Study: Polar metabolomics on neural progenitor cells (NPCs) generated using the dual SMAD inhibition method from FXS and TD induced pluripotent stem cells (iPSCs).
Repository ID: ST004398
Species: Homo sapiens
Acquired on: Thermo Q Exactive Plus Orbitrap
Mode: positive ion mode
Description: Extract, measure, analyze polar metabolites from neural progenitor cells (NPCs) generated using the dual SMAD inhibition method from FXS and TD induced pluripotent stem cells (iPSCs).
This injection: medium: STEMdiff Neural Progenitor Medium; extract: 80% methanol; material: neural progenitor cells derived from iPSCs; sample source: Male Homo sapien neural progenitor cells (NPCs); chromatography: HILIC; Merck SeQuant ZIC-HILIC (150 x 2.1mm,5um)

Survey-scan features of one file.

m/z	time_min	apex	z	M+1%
259.021	10.86	7.8e4	-	-
755.089	10.86	6.9e4	-	-
544.457	10.86	4.9e4	-	-
171.138	10.86	4.3e4	-	-
109.065	10.86	3.3e4	-	-
407.269	10.89	2.5e5	-	-
267.174	10.89	1.5e5	-	-
187.108	10.89	5.5e4	-	-
236.149	10.89	5.2e4	-	-
310.096	10.89	5.1e4	-	-
202.997	10.89	5.0e4	-	-
142.939	10.91	2.0e5	-	-
257.153	10.91	8.3e4	-	-
244.023	10.91	7.2e4	-	-
164.920	10.91	6.8e4	-	-
212.084	10.91	6.6e4	-	-
285.200	10.91	5.6e4	-	-
262.888	10.91	4.2e4	-	-
123.051	10.91	3.6e4	-	-
506.958	10.94	3.4e5	-	-
506.944	10.94	2.5e5	1	25
188.115	10.94	2.5e5	2	20
604.922	10.94	1.2e5	-	-
528.942	10.94	1.1e5	-	-
524.956	10.94	7.3e4	-	-
97.085	10.94	3.6e4	-	-
547.972	10.96	3.7e5	1	24
530.033	10.96	1.2e5	-	-
523.972	10.96	9.1e4	-	-
626.904	10.96	8.2e4	-	-
126.128	10.96	5.5e4	-	-
528.925	10.96	5.4e4	-	-
566.925	10.96	5.3e4	-	-
561.969	10.96	5.0e4	-	-
186.222	10.96	3.7e4	-	-
375.223	10.98	1.4e5	-	-
232.169	10.98	3.7e4	-	-
389.345	10.98	3.6e4	-	-
187.097	10.98	3.4e4	-	-
297.057	11.01	4.8e5	1	19
410.958	11.01	6.0e4	-	-
107.086	11.01	4.3e4	-	-
213.185	11.01	4.0e4	-	-
165.071	11.01	4.0e4	-	-
310.008	11.01	3.9e4	-	-
164.107	11.01	3.8e4	-	-
147.055	11.01	3.2e4	-	-
236.998	11.03	3.4e5	-	-
256.030	11.03	3.2e5	1	14
354.007	11.03	1.3e5	-	-
274.041	11.03	1.2e5	-	-
278.012	11.03	1.1e5	-	-
407.030	11.03	7.5e4	-	-
698.972	11.03	6.1e4	-	-
432.940	11.03	6.0e4	-	-
334.962	11.03	5.6e4	-	-
252.972	11.03	5.2e4	-	-
429.012	11.03	5.0e4	-	-
273.189	11.03	4.9e4	-	-
201.123	11.03	4.6e4	-	-
181.097	11.03	3.9e4	-	-
321.075	11.06	1.1e5	-	-
576.981	11.06	4.5e4	-	-
142.061	11.06	3.7e4	-	-
555.000	11.08	7.9e4	-	-
422.952	11.08	6.0e4	-	-
212.105	11.08	5.5e4	-	-
356.957	11.08	3.5e4	-	-
309.129	11.10	1.7e5	-	-
286.053	11.10	1.1e5	-	-
460.950	11.10	1.0e5	-	-
702.981	11.10	7.3e4	-	-
197.128	11.10	5.1e4	-	-
127.039	11.10	4.2e4	-	-
127.076	11.10	3.5e4	-	-
400.970	11.13	2.6e5	-	-
264.071	11.13	1.8e5	-	-
382.959	11.13	9.5e4	-	-
406.949	11.13	8.8e4	-	-
724.962	11.13	8.6e4	-	-
378.959	11.13	7.1e4	-	-
425.981	11.13	6.3e4	-	-
105.070	11.13	5.9e4	-	-
704.944	11.13	5.5e4	-	-
680.999	11.13	5.1e4	-	-
171.142	11.13	4.0e4	-	-
284.295	11.13	3.9e4	-	-
384.967	11.15	3.7e5	-	-
386.061	11.15	1.5e5	-	-
556.138	11.15	8.5e4	-	-
482.931	11.15	6.5e4	-	-
524.900	11.15	5.1e4	-	-
137.107	11.15	4.8e4	-	-
268.212	11.15	4.6e4	-	-
159.100	11.15	4.5e4	-	-
275.175	11.15	3.9e4	-	-
440.962	11.18	1.9e5	-	-
403.999	11.18	1.4e5	-	-
161.128	11.18	1.1e5	-	-
400.941	11.18	7.1e4	-	-
